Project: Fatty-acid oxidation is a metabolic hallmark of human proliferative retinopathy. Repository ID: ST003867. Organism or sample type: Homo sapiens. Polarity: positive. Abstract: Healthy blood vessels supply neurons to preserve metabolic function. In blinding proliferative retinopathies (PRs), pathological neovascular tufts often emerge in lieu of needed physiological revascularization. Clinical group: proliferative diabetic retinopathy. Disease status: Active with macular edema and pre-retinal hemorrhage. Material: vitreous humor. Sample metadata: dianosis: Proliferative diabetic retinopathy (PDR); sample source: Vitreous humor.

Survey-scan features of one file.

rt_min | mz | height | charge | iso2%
4.63 | 242.284 | 1.7e5 | 1 | -
4.63 | 168.065 | 1.5e5 | - | -
4.63 | 87.044 | 1.5e5 | - | -
4.63 | 264.983 | 1.5e5 | - | -
4.63 | 171.138 | 1.1e5 | - | -
4.63 | 256.263 | 1.0e5 | - | -
4.63 | 299.350 | 1.0e5 | - | -
4.63 | 430.389 | 9.8e4 | - | -
4.63 | 200.237 | 9.4e4 | - | -
4.63 | 182.190 | 9.2e4 | - | -
4.63 | 234.222 | 9.0e4 | - | -
4.63 | 264.053 | 8.2e4 | - | -
4.63 | 115.957 | 8.2e4 | - | -
4.63 | 235.119 | 7.2e4 | - | -
4.63 | 131.156 | 7.1e4 | - | -
4.63 | 228.269 | 6.4e4 | - | -
4.63 | 70.065 | 5.9e4 | - | -
4.64 | 186.222 | 8.7e5 | 1 | -
4.64 | 109.028 | 8.1e5 | - | -
4.64 | 230.248 | 5.3e5 | 1 | -
4.64 | 251.047 | 5.0e5 | 1 | -
4.64 | 368.425 | 4.1e5 | 1 | -
4.64 | 402.106 | 3.6e5 | 1 | -
4.64 | 320.204 | 2.9e5 | 1 | -
4.64 | 186.076 | 2.6e5 | - | -
4.64 | 81.033 | 2.2e5 | - | -
4.64 | 214.084 | 2.2e5 | - | -
4.64 | 258.279 | 1.8e5 | - | -
4.64 | 155.118 | 1.8e5 | - | -
4.64 | 288.290 | 1.4e5 | - | -
4.64 | 420.117 | 1.4e5 | - | -
4.64 | 312.362 | 1.3e5 | - | -
4.64 | 284.331 | 1.3e5 | - | -
4.64 | 157.170 | 1.3e5 | - | -
4.64 | 265.111 | 1.2e5 | - | -
4.64 | 115.039 | 9.0e4 | - | -
4.64 | 355.709 | 6.3e4 | - | -
4.65 | 110.020 | 1.0e6 | - | -
4.65 | 114.066 | 3.5e5 | - | -
4.65 | 415.211 | 3.3e5 | - | -
4.65 | 271.146 | 2.2e5 | - | -
4.65 | 287.141 | 1.4e5 | - | -
4.65 | 369.352 | 1.0e5 | - | -
4.65 | 77.038 | 9.9e4 | - | -
4.65 | 102.128 | 9.8e4 | - | -
4.65 | 244.263 | 8.7e4 | - | -
4.65 | 280.191 | 6.5e4 | - | -
4.65 | 76.039 | 5.9e4 | - | -
4.65 | 716.551 | 5.8e4 | - | -
4.66 | 198.043 | 7.7e5 | - | -
4.66 | 168.032 | 6.5e5 | - | -
4.66 | 147.076 | 4.9e5 | - | -
4.66 | 214.027 | 4.2e5 | 1 | 33
4.66 | 178.050 | 2.6e5 | - | -
4.66 | 136.076 | 2.5e5 | - | -
4.66 | 246.908 | 2.5e5 | - | -
4.66 | 229.881 | 2.1e5 | - | -
4.66 | 142.097 | 2.1e5 | - | -
4.66 | 227.884 | 2.1e5 | - | -
4.66 | 282.993 | 2.0e5 | - | -
4.66 | 515.244 | 1.8e5 | 1 | -
4.66 | 244.911 | 1.6e5 | - | -
4.66 | 318.118 | 1.6e5 | - | -
4.66 | 226.038 | 1.5e5 | - | -
4.66 | 123.080 | 1.3e5 | - | -
4.66 | 248.905 | 1.3e5 | - | -
4.66 | 147.011 | 1.2e5 | - | -
4.66 | 231.878 | 1.1e5 | - | -
4.66 | 349.058 | 1.0e5 | - | -
4.66 | 251.863 | 9.6e4 | - | -
4.66 | 132.995 | 8.3e4 | - | -
4.66 | 460.269 | 8.0e4 | - | -
4.66 | 239.792 | 7.8e4 | - | -
4.66 | 339.289 | 7.5e4 | - | -
4.66 | 249.866 | 7.5e4 | - | -
4.66 | 101.071 | 7.4e4 | - | -
4.66 | 120.011 | 7.0e4 | - | -
4.66 | 223.988 | 1.0e6 | - | -
4.66 | 247.108 | 5.9e5 | 1 | -
4.66 | 386.146 | 3.7e5 | - | -
4.66 | 182.962 | 2.7e5 | - | -
4.66 | 257.150 | 2.5e5 | - | -
4.66 | 311.968 | 2.2e5 | - | -
4.66 | 182.067 | 1.1e5 | - | -
4.66 | 449.149 | 9.9e4 | - | -
4.66 | 169.049 | 9.1e4 | - | -
4.66 | 385.150 | 8.8e4 | - | -
4.66 | 288.952 | 7.2e4 | - | -
4.66 | 215.083 | 7.2e4 | - | -
4.66 | 127.075 | 6.4e4 | - | -
4.67 | 248.092 | 1.1e6 | 1 | -
4.67 | 217.107 | 5.8e5 | - | -
4.67 | 129.066 | 5.6e5 | 1 | -
4.67 | 356.941 | 2.1e5 | - | -
4.67 | 354.944 | 1.9e5 | - | -
4.67 | 219.113 | 1.1e5 | - | -
4.67 | 75.100 | 1.1e5 | - | -
4.67 | 224.988 | 1.0e5 | - | -
4.67 | 358.938 | 8.4e4 | - | -
4.67 | 282.279 | 7.1e4 | - | -
4.67 | 318.968 | 6.2e4 | - | -
4.68 | 310.176 | 4.1e5 | 1 | -
4.68 | 306.991 | 1.7e5 | - | -
4.68 | 266.115 | 1.4e5 | - | -
4.68 | 162.055 | 9.7e4 | - | -
4.68 | 308.988 | 7.3e4 | - | -
4.68 | 137.046 | 7.1e4 | - | -
4.69 | 116.071 | 1.7e5 | - | -
4.69 | 111.117 | 9.5e4 | - | -
4.69 | 702.536 | 9.2e4 | - | -
4.69 | 359.899 | 8.7e4 | - | -
4.69 | 364.950 | 8.2e4 | - | -
4.69 | 157.122 | 6.2e4 | - | -
4.70 | 287.100 | 2.9e5 | 1 | -
4.70 | 182.985 | 1.4e5 | - | -
4.70 | 141.959 | 1.1e5 | - | -
4.70 | 127.075 | 7.9e4 | - | -
4.70 | 215.016 | 6.6e4 | - | -
4.71 | 181.073 | 1.4e5 | - | -
4.71 | 196.060 | 6.0e4 | - | -
4.72 | 331.105 | 1.5e5 | - | -
4.72 | 180.061 | 1.1e5 | - | -
4.72 | 244.137 | 6.3e4 | - | -
4.72 | 182.081 | 8.0e5 | 1 | -
4.72 | 164.070 | 4.8e5 | 1 | -
4.72 | 195.102 | 2.8e5 | - | -
4.72 | 77.039 | 1.7e5 | - | -
4.72 | 282.120 | 6.9e4 | - | -
4.73 | 150.027 | 7.1e4 | - | -
4.74 | 166.084 | 3.4e5 | - | -
4.74 | 214.084 | 2.8e5 | - | -
4.74 | 182.058 | 1.6e5 | - | -
4.74 | 83.049 | 6.7e4 | - | -
4.74 | 328.973 | 5.7e4 | - | -
4.75 | 243.134 | 4.2e5 | - | -
4.75 | 104.107 | 2.1e5 | - | -
4.75 | 214.096 | 1.6e5 | - | -
4.75 | 203.047 | 9.1e4 | - | -
4.75 | 215.095 | 8.8e4 | - | -
4.75 | 163.079 | 6.0e4 | - | -
4.75 | 158.024 | 5.8e4 | - | -
4.76 | 202.047 | 1.9e5 | - | -
4.76 | 140.068 | 1.7e5 | - | -
4.77 | 77.039 | 1.3e5 | - | -
4.77 | 193.097 | 6.8e4 | - | -
4.78 | 98.984 | 2.9e5 | - | -
4.78 | 228.069 | 2.6e5 | - | -
4.78 | 127.112 | 8.4e4 | - | -
4.79 | 109.028 | 7.0e5 | - | -
4.79 | 275.993 | 5.1e5 | - | -
4.79 | 229.988 | 3.6e5 | 1 | -
4.79 | 221.063 | 3.4e5 | - | -
4.79 | 170.027 | 3.3e5 | - | -
4.79 | 215.089 | 2.5e5 | - | -
4.79 | 214.446 | 7.6e4 | - | -
4.79 | 200.101 | 7.0e4 | - | -
4.79 | 411.053 | 6.6e4 | - | -
4.79 | 228.105 | 5.9e4 | - | -
4.79 | 81.033 | 2.3e5 | - | -
4.79 | 86.032 | 1.3e5 | - | -
4.79 | 203.047 | 1.2e5 | - | -
4.79 | 156.042 | 1.1e5 | - | -
4.79 | 178.991 | 1.1e5 | - | -
4.79 | 168.065 | 1.1e5 | - | -
4.79 | 219.027 | 1.0e5 | - | -
4.79 | 166.991 | 8.8e4 | - | -
4.79 | 91.039 | 7.5e4 | - | -
4.79 | 435.057 | 6.3e4 | - | -
4.80 | 163.060 | 8.5e5 | 1 | -
4.80 | 216.096 | 2.0e5 | - | -
4.80 | 186.076 | 2.0e5 | - | -
4.80 | 126.055 | 1.6e5 | - | -
4.80 | 317.020 | 1.2e5 | - | -
4.80 | 320.019 | 7.8e4 | - | -
4.81 | 199.100 | 4.2e5 | - | -
4.81 | 165.983 | 3.7e5 | - | -
4.81 | 160.023 | 3.3e5 | - | -
4.81 | 347.095 | 1.2e5 | - | -
4.81 | 432.033 | 1.1e5 | - | -
4.81 | 372.012 | 6.2e4 | - | -
4.82 | 410.051 | 5.4e5 | 1 | -
4.82 | 212.074 | 5.0e5 | 1 | -
4.82 | 281.030 | 2.2e5 | - | -
4.82 | 433.154 | 1.1e5 | - | -
4.82 | 302.009 | 8.7e4 | - | -
4.82 | 230.084 | 8.5e4 | - | -
4.82 | 191.998 | 8.3e4 | - | -
4.82 | 220.557 | 6.9e4 | - | -
4.82 | 276.993 | 6.0e4 | - | -
4.83 | 290.009 | 3.0e5 | 1 | -
4.83 | 214.084 | 2.5e5 | - | -
4.83 | 214.094 | 2.4e5 | - | -
4.83 | 294.003 | 1.4e5 | - | -
4.84 | 109.028 | 7.8e5 | 1 | -
4.84 | 244.079 | 6.6e5 | - | -
4.84 | 383.116 | 4.9e5 | 1 | -
4.84 | 391.102 | 3.6e5 | 1 | -
4.84 | 200.044 | 1.9e5 | - | -
4.84 | 233.956 | 1.7e5 | - | -
4.84 | 77.039 | 1.4e5 | - | -
4.84 | 71.049 | 8.5e4 | - | -
4.84 | 437.193 | 7.7e4 | - | -
4.84 | 114.055 | 6.9e4 | - | -
4.84 | 214.100 | 6.0e4 | - | -
4.85 | 162.076 | 9.3e5 | - | -
4.85 | 204.087 | 6.0e5 | 1 | -
4.85 | 113.964 | 3.8e5 | - | -
4.85 | 154.990 | 3.8e5 | - | -
4.85 | 152.071 | 2.4e5 | - | -
4.85 | 150.020 | 2.0e5 | - | -
4.85 | 213.983 | 1.4e5 | - | -
4.85 | 115.039 | 1.1e5 | - | -
4.85 | 290.076 | 9.6e4 | - | -
4.85 | 258.006 | 8.3e4 | - | -
4.85 | 117.055 | 8.1e4 | - | -
4.85 | 381.100 | 7.5e4 | - | -
4.85 | 234.990 | 7.1e4 | - | -
4.85 | 746.562 | 6.6e4 | - | -
4.85 | 355.070 | 6.5e4 | - | -
4.85 | 199.025 | 6.3e4 | - | -
4.86 | 159.027 | 7.2e5 | - | -
4.86 | 151.061 | 5.7e5 | - | -
4.86 | 84.044 | 3.5e5 | - | -
4.86 | 627.535 | 2.8e5 | 1 | -
4.86 | 155.974 | 2.5e5 | - | -
4.86 | 197.001 | 1.2e5 | - | -
4.86 | 174.969 | 9.5e4 | - | -
4.86 | 390.105 | 9.0e4 | - | -
4.86 | 73.028 | 7.7e4 | - | -
4.86 | 283.104 | 7.5e4 | - | -
4.86 | 121.065 | 7.2e4 | - | -
4.86 | 98.512 | 8.3e5 | - | -
4.86 | 172.956 | 6.9e5 | - | -
4.86 | 174.953 | 2.1e5 | - | -
4.86 | 216.094 | 1.5e5 | - | -
4.86 | 110.521 | 1.3e5 | - | -
4.86 | 89.507 | 1.1e5 | - | -
4.86 | 174.957 | 1.0e5 | - | -
4.86 | 112.018 | 9.2e4 | - | -
4.86 | 95.049 | 7.2e4 | - | -
4.86 | 245.082 | 6.0e4 | - | -
4.86 | 109.522 | 5.8e4 | - | -
4.87 | 146.980 | 8.6e5 | - | -
4.87 | 365.105 | 3.8e5 | 1 | -
4.87 | 111.020 | 2.2e5 | - | -
4.87 | 142.996 | 1.2e5 | - | -
4.87 | 125.964 | 1.1e5 | - | -
4.87 | 350.030 | 8.5e4 | - | -
4.87 | 169.966 | 7.5e4 | - | -
4.87 | 99.512 | 6.9e4 | - | -
4.87 | 97.514 | 6.2e4 | - | -
4.88 | 205.057 | 2.5e5 | - | -
4.88 | 203.048 | 1.4e5 | - | -
4.89 | 371.101 | 2.8e5 | 1 | -
4.89 | 215.087 | 1.2e5 | - | -
4.89 | 167.070 | 9.0e4 | - | -
4.89 | 143.107 | 9.0e4 | - | -
4.89 | 187.060 | 6.8e4 | - | -
4.89 | 124.095 | 6.6e4 | - | -
4.90 | 239.149 | 8.8e5 | 1 | -
4.90 | 79.021 | 3.9e5 | - | -
4.90 | 138.043 | 3.1e5 | - | -
4.90 | 142.004 | 1.4e5 | - | -
4.90 | 269.088 | 1.2e5 | - | -
4.90 | 84.064 | 1.1e5 | - | -
4.90 | 281.113 | 1.0e5 | - | -
4.90 | 209.001 | 7.1e4 | - | -
4.91 | 167.974 | 7.4e4 | - | -
4.91 | 256.175 | 6.6e4 | - | -
4.92 | 160.097 | 2.0e5 | - | -
4.92 | 127.075 | 7.3e4 | - | -
4.92 | 199.054 | 7.2e4 | - | -
4.92 | 142.086 | 6.6e4 | - | -
4.92 | 120.065 | 5.8e4 | - | -
4.93 | 139.050 | 6.6e5 | - | -
4.93 | 217.089 | 2.0e5 | - | -
4.93 | 223.081 | 8.3e4 | - | -
4.93 | 265.023 | 8.1e4 | - | -
4.93 | 137.049 | 1.3e5 | - | -
4.93 | 110.035 | 5.8e4 | - | -
4.94 | 127.061 | 1.5e5 | - | -
4.94 | 155.118 | 1.3e5 | - | -
4.94 | 215.016 | 7.4e4 | - | -
4.95 | 123.092 | 7.0e5 | - | -
4.95 | 217.107 | 6.8e5 | - | -
4.95 | 259.104 | 4.0e5 | 1 | -
4.95 | 291.070 | 3.5e5 | 1 | -
4.95 | 214.085 | 2.7e5 | - | -
4.95 | 277.089 | 2.6e5 | - | -
4.95 | 307.026 | 1.3e5 | - | -
4.95 | 173.081 | 1.2e5 | - | -
4.96 | 293.074 | 1.2e5 | - | -
4.97 | 199.108 | 9.1e4 | - | -
4.97 | 281.086 | 6.9e4 | - | -
4.98 | 159.030 | 4.6e5 | - | -
5.00 | 449.149 | 3.1e5 | 1 | -
5.00 | 214.084 | 2.8e5 | - | -
5.00 | 466.175 | 1.4e5 | 1 | -
5.00 | 175.058 | 6.3e4 | - | -
5.00 | 185.092 | 6.1e4 | - | -
5.01 | 527.850 | 9.0e4 | - | -
5.01 | 486.823 | 6.3e4 | - | -
5.01 | 504.833 | 5.9e4 | - | -
5.05 | 461.363 | 6.7e4 | - | -
5.07 | 184.986 | 2.2e5 | - | -
5.07 | 173.081 | 1.0e5 | - | -
5.07 | 136.062 | 1.2e5 | - | -
5.07 | 426.324 | 8.7e4 | - | -
5.09 | 205.068 | 1.2e5 | - | -
5.09 | 244.191 | 6.9e4 | - | -
5.10 | 154.050 | 4.1e5 | 1 | -
5.10 | 136.039 | 3.5e5 | 1 | -
5.10 | 175.048 | 1.8e5 | - | -
5.10 | 419.316 | 7.1e4 | - | -
5.10 | 154.086 | 5.9e4 | - | -
5.11 | 217.107 | 7.0e5 | - | -
5.11 | 214.084 | 2.7e5 | - | -
5.11 | 227.150 | 9.6e4 | - | -
5.12 | 200.972 | 1.6e5 | - | -
5.13 | 163.087 | 2.2e5 | 1 | -
5.13 | 298.115 | 1.5e5 | - | -
5.13 | 173.081 | 9.5e4 | - | -
5.13 | 451.165 | 4.3e5 | 1 | -
5.13 | 496.222 | 1.1e5 | - | -
5.13 | 395.102 | 6.7e4 | - | -
5.15 | 257.074 | 4.7e5 | - | -
5.15 | 166.072 | 1.3e5 | - | -
5.15 | 127.075 | 7.3e4 | - | -
5.17 | 109.032 | 1.7e5 | - | -
5.17 | 110.522 | 7.9e4 | - | -
5.18 | 146.980 | 9.2e5 | - | -
5.19 | 214.084 | 2.5e5 | - | -
5.19 | 177.098 | 2.0e5 | - | -
5.19 | 233.063 | 1.5e5 | - | -
5.20 | 227.175 | 3.4e5 | 1 | -
5.20 | 177.096 | 7.8e4 | - | -
5.20 | 137.107 | 7.2e4 | - | -
5.20 | 98.512 | 7.7e5 | - | -
5.20 | 141.102 | 3.1e5 | - | -
5.20 | 116.071 | 2.3e5 | - | -
5.20 | 127.075 | 6.3e4 | - | -
5.21 | 483.376 | 1.1e5 | - | -
5.21 | 89.507 | 1.1e5 | - | -
5.22 | 177.370 | 1.2e5 | - | -
5.22 | 176.836 | 7.9e4 | - | -
5.24 | 100.076 | 5.5e5 | 1 | -
5.24 | 77.039 | 1.1e5 | - | -
5.24 | 267.930 | 6.7e4 | - | -
5.26 | 165.991 | 7.0e4 | - | -
5.27 | 120.011 | 3.9e5 | - | -
5.27 | 214.084 | 2.4e5 | - | -
5.27 | 203.980 | 1.6e5 | - | -
5.27 | 125.071 | 1.0e5 | - | -
5.27 | 223.966 | 6.8e4 | - | -
5.27 | 271.092 | 1.3e5 | - | -
5.27 | 77.039 | 1.2e5 | - | -
5.27 | 616.177 | 1.0e5 | 1 | -
5.27 | 448.337 | 8.1e4 | - | -
5.28 | 217.107 | 7.2e5 | - | -
5.28 | 245.948 | 2.3e5 | - | -
5.28 | 128.071 | 2.1e5 | - | -
5.28 | 144.009 | 2.1e5 | - | -
5.28 | 190.050 | 8.6e4 | - | -
5.28 | 122.027 | 8.5e4 | - | -
5.28 | 202.987 | 6.6e4 | - | -
5.28 | 469.361 | 5.8e4 | - | -
5.29 | 451.164 | 8.6e5 | 1 | -
5.29 | 283.175 | 6.7e5 | 1 | -
5.29 | 257.113 | 5.1e5 | 1 | -
5.29 | 300.202 | 4.3e5 | 1 | -
5.29 | 166.072 | 2.8e5 | - | -
5.29 | 496.222 | 1.3e5 | - | -
5.29 | 111.044 | 1.2e5 | - | -
5.29 | 173.081 | 1.1e5 | - | -
5.29 | 473.146 | 8.3e4 | - | -
5.30 | 216.973 | 1.3e5 | - | -
5.30 | 145.097 | 1.3e5 | - | -
5.31 | 214.084 | 2.8e5 | - | -
5.31 | 188.054 | 6.4e4 | - | -
5.32 | 215.095 | 8.4e4 | - | -
5.33 | 77.038 | 8.1e4 | - | -
5.34 | 181.072 | 2.3e5 | - | -
5.34 | 221.064 | 2.2e5 | - | -
5.34 | 202.068 | 9.7e4 | - | -
5.34 | 157.072 | 5.9e4 | - | -
5.34 | 245.074 | 7.0e4 | - | -
5.35 | 114.091 | 9.4e5 | - | -
5.35 | 486.823 | 7.1e4 | - | -
5.35 | 127.075 | 6.1e4 | - | -
5.36 | 100.112 | 3.5e5 | - | -
5.36 | 114.066 | 3.0e5 | - | -
5.36 | 184.985 | 2.6e5 | - | -
5.36 | 364.121 | 2.4e5 | - | -
5.36 | 342.139 | 2.1e5 | - | -
5.36 | 199.082 | 1.7e5 | - | -
5.36 | 527.849 | 1.2e5 | - | -
5.36 | 382.927 | 9.2e4 | - | -
5.36 | 504.833 | 6.6e4 | - | -
5.37 | 173.081 | 1.1e5 | - | -
5.37 | 139.042 | 8.9e4 | - | -
